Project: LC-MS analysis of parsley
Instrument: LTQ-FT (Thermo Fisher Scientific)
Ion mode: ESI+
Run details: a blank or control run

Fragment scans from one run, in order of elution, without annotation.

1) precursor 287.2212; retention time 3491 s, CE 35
large [above 25% of base peak]	255.247, 269.184
small [below 25%]	119.071, 124.982, 135.083, 174.843, 177.078, 180.949, 185.124, 214.987, 223.052, 224.945, 229.121, 242.116, 251.209, 256.009, 270.127, 272.771

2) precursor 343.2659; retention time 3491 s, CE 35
large [above 25% of base peak]	325.221
small [below 25%]	307.213

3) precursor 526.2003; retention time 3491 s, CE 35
large [above 25% of base peak]	161.149, 173.985, 224.260, 362.749, 372.411, 383.256, 389.236, 426.350, 466.069, 467.777, 480.381, 483.275, 485.137, 486.276, 508.194, 511.109, 517.465
small [below 25%]	251.055

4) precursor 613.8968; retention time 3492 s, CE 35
large [above 25% of base peak]	268.759, 356.143, 443.690, 535.439, 579.950, 595.467
small [below 25%]	221.138, 254.991, 292.976, 330.280, 335.416, 412.491, 495.516, 499.826, 515.580, 551.245, 558.143, 596.301

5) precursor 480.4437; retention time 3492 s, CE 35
large [above 25% of base peak]	393.113, 444.542, 462.338, 463.393
small [below 25%]	157.040, 165.033, 180.918, 293.110, 398.712, 403.227, 408.808, 420.272, 421.270, 423.397, 429.312, 433.758, 437.227, 443.544

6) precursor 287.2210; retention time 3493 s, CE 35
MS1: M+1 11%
large [above 25% of base peak]	174.826, 269.104
small [below 25%]	124.918, 132.982, 145.188, 159.132, 161.062, 191.161, 197.112, 213.225, 215.200, 224.897, 227.183, 233.071, 241.231, 245.078, 245.948, 255.099

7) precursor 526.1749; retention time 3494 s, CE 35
large [above 25% of base peak]	214.962, 353.298, 354.419, 368.072, 451.862, 467.305, 479.859, 484.781, 496.450, 508.481
small [below 25%]	222.910, 225.127, 267.010, 387.826, 420.167, 423.183, 509.143, 516.921

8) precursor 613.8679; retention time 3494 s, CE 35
large [above 25% of base peak]	239.182, 255.229, 281.256, 295.113, 316.283, 341.320, 358.157, 383.289, 412.320, 437.885, 533.657, 539.520, 541.128, 554.748, 556.238, 561.801, 584.997
small [below 25%]	493.182

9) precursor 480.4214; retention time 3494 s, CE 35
large [above 25% of base peak]	439.421, 462.283, 463.073
small [below 25%]	148.946, 209.103, 271.195, 323.354, 363.420, 409.391, 418.374, 420.454, 421.237, 423.463, 429.659, 435.826, 452.151, 457.864, 471.516

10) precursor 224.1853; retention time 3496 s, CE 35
large [above 25% of base peak]	182.905, 207.034, 208.082
small [below 25%]	178.068, 200.816, 210.034

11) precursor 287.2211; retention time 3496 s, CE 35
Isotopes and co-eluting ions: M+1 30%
large [above 25% of base peak]	174.930, 269.076
small [below 25%]	122.853, 124.887, 145.133, 160.967, 185.023, 196.933, 222.833, 225.005, 229.056, 241.126, 242.073, 255.066, 255.715, 259.215, 270.096, 273.166

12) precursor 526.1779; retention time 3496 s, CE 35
large [above 25% of base peak]	268.104, 452.099, 457.791, 467.927, 479.802, 505.771, 507.517, 508.130, 512.024
small [below 25%]	178.877, 336.019, 341.400, 353.386, 406.072, 462.131, 463.355, 480.451, 509.155

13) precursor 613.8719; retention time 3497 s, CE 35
large [above 25% of base peak]	269.217, 276.863, 311.189, 357.106, 365.977, 425.296, 426.162, 547.639, 553.725, 555.234, 566.605, 588.553, 591.331, 595.254, 597.311
small [below 25%]	223.142, 335.080, 358.216

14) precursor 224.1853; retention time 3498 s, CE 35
large [above 25% of base peak]	182.963, 207.134
small [below 25%]	200.824, 206.167, 208.056, 209.922

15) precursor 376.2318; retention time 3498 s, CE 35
large [above 25% of base peak]	358.370, 359.128
small [below 25%]	211.090, 212.890, 240.267, 273.276, 282.804, 295.001, 309.176, 313.213, 330.199, 331.008, 340.930, 341.794, 348.171, 352.860, 356.073, 357.255

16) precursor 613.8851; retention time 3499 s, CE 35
large [above 25% of base peak]	365.348, 442.311, 499.804, 513.991, 539.742, 595.372
small [below 25%]	295.095, 313.093, 369.436, 455.713, 466.536, 467.488, 469.519, 513.305, 516.130, 555.254, 568.215, 577.055

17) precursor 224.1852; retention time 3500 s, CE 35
large [above 25% of base peak]	182.864, 207.062
small [below 25%]	180.000, 200.920, 206.173, 208.048

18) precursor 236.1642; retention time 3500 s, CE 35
large [above 25% of base peak]	166.005
small [below 25%]	151.037, 180.097, 221.076

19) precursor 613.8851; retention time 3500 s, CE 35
large [above 25% of base peak]	393.301, 399.477, 422.284, 439.184, 508.992, 555.730, 569.408, 577.244, 595.310, 596.172, 605.473
small [below 25%]	308.899, 340.063, 355.103, 405.154, 453.388, 481.958, 560.423

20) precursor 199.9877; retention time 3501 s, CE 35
large [above 25% of base peak]	158.921
small [below 25%]	80.925, 97.005, 100.011, 122.088, 163.115, 180.982, 182.010, 183.142

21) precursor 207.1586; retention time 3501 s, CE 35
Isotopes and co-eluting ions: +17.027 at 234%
large [above 25% of base peak]	89.020, 132.925, 145.092, 151.027
small [below 25%]	146.986, 148.931, 165.926, 179.048, 189.081, 190.931

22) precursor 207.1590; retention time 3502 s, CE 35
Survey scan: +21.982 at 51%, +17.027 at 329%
large [above 25% of base peak]	133.004, 144.993, 150.980
small [below 25%]	89.023, 107.128, 118.939, 149.139, 163.107, 165.021, 179.044, 188.997, 190.974

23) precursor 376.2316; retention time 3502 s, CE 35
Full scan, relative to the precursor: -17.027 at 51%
large [above 25% of base peak]	313.198, 334.760, 341.158, 358.108, 359.103
small [below 25%]	141.149, 171.009, 187.239, 198.942, 213.236, 235.277, 300.956, 302.039, 327.185, 330.221, 330.927, 345.263, 348.294

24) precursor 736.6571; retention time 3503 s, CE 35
large [above 25% of base peak]	541.284, 623.198, 664.594, 676.404, 714.125, 717.845, 718.707
small [below 25%]	546.898, 592.304

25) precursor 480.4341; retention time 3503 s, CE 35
large [above 25% of base peak]	161.000, 227.061, 310.326, 393.291, 421.264, 423.172, 431.312, 444.879, 461.723, 462.477
small [below 25%]	155.078, 294.276, 295.252, 335.250, 337.084, 339.288, 375.266, 376.329

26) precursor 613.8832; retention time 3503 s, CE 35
large [above 25% of base peak]	369.317, 379.759, 383.235, 547.178, 577.956, 595.014, 596.476
small [below 25%]	354.931, 356.188, 393.250, 469.387, 481.279, 495.154, 496.345, 531.358, 553.170, 566.299, 595.681

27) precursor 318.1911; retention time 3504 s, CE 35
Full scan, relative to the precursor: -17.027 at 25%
large [above 25% of base peak]	300.115, 300.887
small [below 25%]	96.961, 98.933, 109.017, 114.993, 127.021, 141.031, 154.883, 157.050, 165.102, 169.071, 183.077, 236.179, 241.038, 242.942, 272.985, 282.838

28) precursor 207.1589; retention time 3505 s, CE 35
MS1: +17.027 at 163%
large [above 25% of base peak]	133.096, 145.020, 151.057
small [below 25%]	89.009, 107.007, 165.186, 165.978, 189.070, 191.047

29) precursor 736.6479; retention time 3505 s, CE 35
large [above 25% of base peak]	513.466, 592.166, 648.195, 654.560, 690.078, 691.121, 718.169, 718.989

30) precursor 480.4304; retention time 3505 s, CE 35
large [above 25% of base peak]	393.217, 434.871, 462.212, 462.928
small [below 25%]	184.841, 295.145, 323.397, 333.046, 375.084, 379.343, 380.301, 418.164, 420.228, 421.414, 423.135, 423.858, 433.883, 438.835

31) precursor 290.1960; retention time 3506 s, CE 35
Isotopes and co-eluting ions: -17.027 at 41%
large [above 25% of base peak]	273.145
small [below 25%]	113.029, 122.942, 124.970, 138.077, 169.034, 172.143, 175.951, 181.190, 184.883, 201.935, 212.897, 226.865, 244.154, 248.120, 248.799, 254.010, 255.026

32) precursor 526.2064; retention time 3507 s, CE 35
large [above 25% of base peak]	475.267, 480.027, 484.992, 490.322, 507.571, 508.463
small [below 25%]	267.013, 278.168, 338.248, 354.047, 367.158, 380.354, 465.387, 466.420, 469.925, 471.857, 480.952

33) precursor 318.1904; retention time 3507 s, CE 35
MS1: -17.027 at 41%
large [above 25% of base peak]	169.073, 300.159, 300.981
small [below 25%]	96.953, 98.969, 100.927, 109.063, 126.867, 154.875, 187.030, 215.114, 241.100, 242.893, 254.945, 262.174, 273.123, 283.125, 286.936

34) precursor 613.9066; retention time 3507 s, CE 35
large [above 25% of base peak]	211.132, 224.173, 225.003, 311.319, 320.183, 326.750, 385.132, 468.041, 553.251, 576.649, 587.926, 595.349, 596.249, 604.236
small [below 25%]	395.215, 483.676, 517.494, 570.387

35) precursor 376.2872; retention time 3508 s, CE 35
large [above 25% of base peak]	181.056, 341.186, 358.211, 359.112
small [below 25%]	153.094, 155.170, 177.109, 232.926, 254.994, 291.737, 300.121, 313.023, 326.994, 331.355, 332.046, 334.906, 344.060, 346.112

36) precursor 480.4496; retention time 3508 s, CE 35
large [above 25% of base peak]	439.079, 459.719, 462.279, 463.143
small [below 25%]	208.929, 223.195, 265.163, 319.320, 331.368, 341.155, 368.053, 377.050, 393.458, 400.101, 423.346, 436.212, 448.845, 464.197

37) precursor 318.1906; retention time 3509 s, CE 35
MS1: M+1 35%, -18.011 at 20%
large [above 25% of base peak]	300.740
small [below 25%]	96.886, 99.026, 101.048, 108.969, 123.121, 146.945, 154.888, 156.803, 168.945, 202.949, 241.174, 242.778, 255.289, 272.186, 272.948, 282.904, 299.317

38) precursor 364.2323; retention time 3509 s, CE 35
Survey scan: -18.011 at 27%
large [above 25% of base peak]	329.104, 346.226
small [below 25%]	123.100, 194.931, 222.982, 235.271, 257.218, 264.284, 275.987, 278.879, 306.168, 308.167, 309.148, 310.986, 314.907, 318.254, 337.094, 347.193

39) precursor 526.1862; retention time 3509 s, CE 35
large [above 25% of base peak]	279.936, 310.032, 353.369, 381.339, 462.688, 490.594, 507.819, 508.864
small [below 25%]	222.964, 248.994, 276.996, 342.409, 382.218, 438.427, 464.518, 492.324, 497.431, 518.451

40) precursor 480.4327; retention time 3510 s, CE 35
large [above 25% of base peak]	421.197, 462.202, 463.188
small [below 25%]	141.100, 177.018, 196.136, 262.992, 278.014, 293.027, 307.170, 408.727, 416.849, 433.808, 437.171, 438.706, 444.250, 445.077, 463.929

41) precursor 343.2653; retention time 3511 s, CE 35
large [above 25% of base peak]	325.271
small [below 25%]	247.051, 255.197, 269.094, 307.234

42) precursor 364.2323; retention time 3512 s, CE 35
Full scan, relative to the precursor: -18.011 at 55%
large [above 25% of base peak]	122.998, 169.069, 301.008, 306.159, 318.947, 346.190, 346.980
small [below 25%]	147.092, 177.091, 209.139, 222.968, 238.044, 251.107, 281.769, 288.068, 291.840, 314.694, 350.270

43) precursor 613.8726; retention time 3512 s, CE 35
large [above 25% of base peak]	482.443, 595.394
small [below 25%]	310.972, 358.388, 365.256, 366.989, 387.045, 425.402, 469.148, 481.577, 523.736, 533.393, 540.196, 555.401, 560.435, 567.075, 569.339, 604.720

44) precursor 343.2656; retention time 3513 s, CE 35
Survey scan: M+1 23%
large [above 25% of base peak]	325.279
small [below 25%]	307.211

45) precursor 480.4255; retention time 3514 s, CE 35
large [above 25% of base peak]	230.794, 351.106, 427.108, 444.408, 462.300, 463.246
small [below 25%]	141.064, 232.238, 304.358, 363.783, 366.224, 369.052, 377.259, 381.275, 394.095, 419.363, 422.202, 445.332

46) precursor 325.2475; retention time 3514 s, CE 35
large [above 25% of base peak]	268.138, 269.180, 273.265, 290.226, 307.202, 308.188
small [below 25%]	213.204, 237.232, 247.284, 255.237, 262.230, 267.173, 272.153, 289.164, 291.246

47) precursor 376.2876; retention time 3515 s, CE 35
large [above 25% of base peak]	313.174, 327.083, 341.197, 358.335, 359.229
small [below 25%]	155.180, 157.159, 169.177, 177.096, 182.986, 195.078, 213.037, 240.999, 273.979, 300.850, 319.157, 331.123, 351.661

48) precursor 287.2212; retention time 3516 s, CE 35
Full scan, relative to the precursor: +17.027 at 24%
large [above 25% of base peak]	226.238, 269.030
small [below 25%]	110.911, 157.046, 161.143, 163.093, 175.192, 205.149, 213.094, 222.908, 225.056, 227.267, 230.989, 255.306, 256.050, 270.212, 272.304, 278.061

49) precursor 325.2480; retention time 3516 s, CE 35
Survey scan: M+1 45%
large [above 25% of base peak]	268.146, 269.141, 272.194, 290.201, 307.269, 308.301
small [below 25%]	189.044, 213.185, 237.177, 247.185, 255.140, 262.219, 264.906, 267.191, 273.218, 291.281

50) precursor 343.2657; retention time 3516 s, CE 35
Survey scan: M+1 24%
large [above 25% of base peak]	325.291
small [below 25%]	255.124, 307.184

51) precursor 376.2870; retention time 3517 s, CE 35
large [above 25% of base peak]	313.292, 327.229, 334.989, 340.671, 359.251
small [below 25%]	169.096, 181.015, 194.190, 194.964, 200.924, 237.192, 255.284, 283.689, 292.999, 300.854, 309.100, 322.266, 367.135

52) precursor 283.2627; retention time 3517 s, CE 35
large [above 25% of base peak]	247.269, 265.225
small [below 25%]	92.926, 94.944, 96.895, 109.109, 121.024, 134.988, 137.130, 149.093, 163.055, 165.115, 177.182, 208.952, 221.198, 225.152, 241.213, 242.057

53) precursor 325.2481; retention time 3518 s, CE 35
large [above 25% of base peak]	269.128, 290.187, 307.162, 308.222
small [below 25%]	193.210, 237.177, 255.196, 262.076, 266.958, 268.168, 272.194, 273.225, 291.242

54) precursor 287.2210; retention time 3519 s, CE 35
large [above 25% of base peak]	224.945, 226.260, 269.100, 270.295
small [below 25%]	124.983, 145.066, 156.976, 175.205, 187.034, 213.224, 222.994, 229.202, 245.183, 251.311, 252.257, 255.161, 273.074, 278.180

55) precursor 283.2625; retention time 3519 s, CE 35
large [above 25% of base peak]	247.288, 265.181
small [below 25%]	94.995, 109.084, 120.958, 123.061, 135.011, 139.035, 143.074, 149.107, 151.089, 163.146, 177.122, 225.033, 237.283, 241.112, 267.050, 268.030

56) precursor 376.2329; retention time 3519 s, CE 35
large [above 25% of base peak]	312.875, 327.204, 341.175, 345.004, 358.308, 359.079
small [below 25%]	123.044, 124.932, 140.855, 152.996, 165.044, 208.050, 214.994, 291.949, 294.721, 299.249, 332.117, 352.811

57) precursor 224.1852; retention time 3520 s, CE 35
large [above 25% of base peak]	182.927, 207.171, 208.105
small [below 25%]	177.999

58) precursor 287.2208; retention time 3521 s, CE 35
large [above 25% of base peak]	226.248, 269.207, 270.250
small [below 25%]	123.161, 162.843, 175.012, 176.990, 189.014, 203.206, 213.080, 223.067, 224.894, 227.269, 229.137, 243.015, 251.232, 267.017, 273.163

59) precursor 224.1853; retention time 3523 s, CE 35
large [above 25% of base peak]	182.939, 207.138, 208.117
small [below 25%]	98.004, 177.921, 209.945

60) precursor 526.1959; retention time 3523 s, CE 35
large [above 25% of base peak]	166.074, 257.148, 257.807, 279.276, 284.210, 315.125, 351.176, 428.764, 438.452, 451.250, 466.540, 480.203, 484.888, 503.297, 508.484
small [below 25%]	175.092, 386.292, 467.177

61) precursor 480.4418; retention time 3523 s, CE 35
large [above 25% of base peak]	165.100, 331.220, 421.370, 423.127, 431.278, 443.072, 462.271, 463.264
small [below 25%]	155.044, 320.923, 351.218, 393.312, 406.987, 429.216, 444.159, 445.278, 448.100, 450.514

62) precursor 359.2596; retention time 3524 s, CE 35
large [above 25% of base peak]	341.119
small [below 25%]	179.048, 200.992, 205.139, 213.111, 215.084, 227.117, 252.870, 271.062, 284.045, 284.984, 295.202, 314.103, 323.205, 327.187, 336.886, 339.232, 342.126

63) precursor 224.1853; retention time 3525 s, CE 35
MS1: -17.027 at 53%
large [above 25% of base peak]	182.888, 207.001, 208.050
small [below 25%]	165.001, 177.987, 200.860, 209.960

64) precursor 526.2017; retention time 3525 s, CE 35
large [above 25% of base peak]	350.068, 382.205, 438.384, 473.355, 480.058, 507.475, 508.299
small [below 25%]	182.144, 267.053, 307.892, 336.297, 394.327, 463.556, 483.829, 485.090, 488.116, 494.505, 509.276

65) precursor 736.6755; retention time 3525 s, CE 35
large [above 25% of base peak]	366.706, 441.324, 516.247, 525.040, 591.343, 638.252, 673.312, 690.503, 718.750
small [below 25%]	632.143, 644.902

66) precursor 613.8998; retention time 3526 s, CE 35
large [above 25% of base peak]	307.290, 339.249, 357.253, 358.044, 397.226, 426.230, 439.222, 441.662, 450.385, 509.592, 528.597, 539.474, 554.222, 555.229, 567.771, 572.608, 595.354, 596.871

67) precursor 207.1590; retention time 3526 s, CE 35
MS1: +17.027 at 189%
large [above 25% of base peak]	133.023, 145.017, 151.018
small [below 25%]	88.983, 100.909, 107.067, 147.126, 160.923, 189.111, 191.068

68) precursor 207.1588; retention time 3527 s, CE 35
large [above 25% of base peak]	132.940, 145.041, 151.075
small [below 25%]	88.870, 101.020, 119.064, 163.142, 179.139, 189.003, 190.925, 192.025

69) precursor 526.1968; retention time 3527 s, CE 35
large [above 25% of base peak]	353.207, 362.947, 371.064, 396.458, 467.465, 472.321, 508.409, 509.190, 512.424
small [below 25%]	178.011, 399.915, 420.426, 425.450, 430.153, 466.043, 468.353, 490.397, 517.777

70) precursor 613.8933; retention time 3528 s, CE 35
large [above 25% of base peak]	280.931, 311.228, 356.223, 455.314, 480.316, 522.914, 528.681, 569.371, 577.406, 595.498, 597.435
small [below 25%]	202.967, 350.258, 367.337, 381.415, 525.281, 567.529, 578.275

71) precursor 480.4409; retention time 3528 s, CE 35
large [above 25% of base peak]	462.182, 463.095
small [below 25%]	169.212, 185.179, 353.276, 378.115, 382.309, 391.224, 400.150, 417.124, 423.046, 430.965, 435.375, 438.269, 441.792, 445.449, 448.431, 469.088

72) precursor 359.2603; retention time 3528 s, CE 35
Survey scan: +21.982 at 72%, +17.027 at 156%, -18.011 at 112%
large [above 25% of base peak]	341.124
small [below 25%]	184.797, 209.137, 211.094, 213.221, 227.160, 257.183, 270.191, 284.979, 299.248, 313.318, 316.278, 317.204, 317.968, 322.829, 323.651, 342.034, 343.075

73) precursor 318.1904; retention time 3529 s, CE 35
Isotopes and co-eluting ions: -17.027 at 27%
large [above 25% of base peak]	300.244, 300.999
small [below 25%]	97.020, 98.922, 108.998, 115.000, 123.078, 124.969, 154.829, 156.826, 169.049, 183.127, 186.993, 240.834, 254.993, 262.266, 272.244, 283.138

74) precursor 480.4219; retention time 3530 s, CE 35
large [above 25% of base peak]	452.497, 462.309, 463.226
small [below 25%]	157.155, 165.025, 181.007, 223.084, 239.964, 311.083, 365.125, 382.308, 407.197, 421.233, 423.011, 434.218, 439.171, 464.928, 466.143
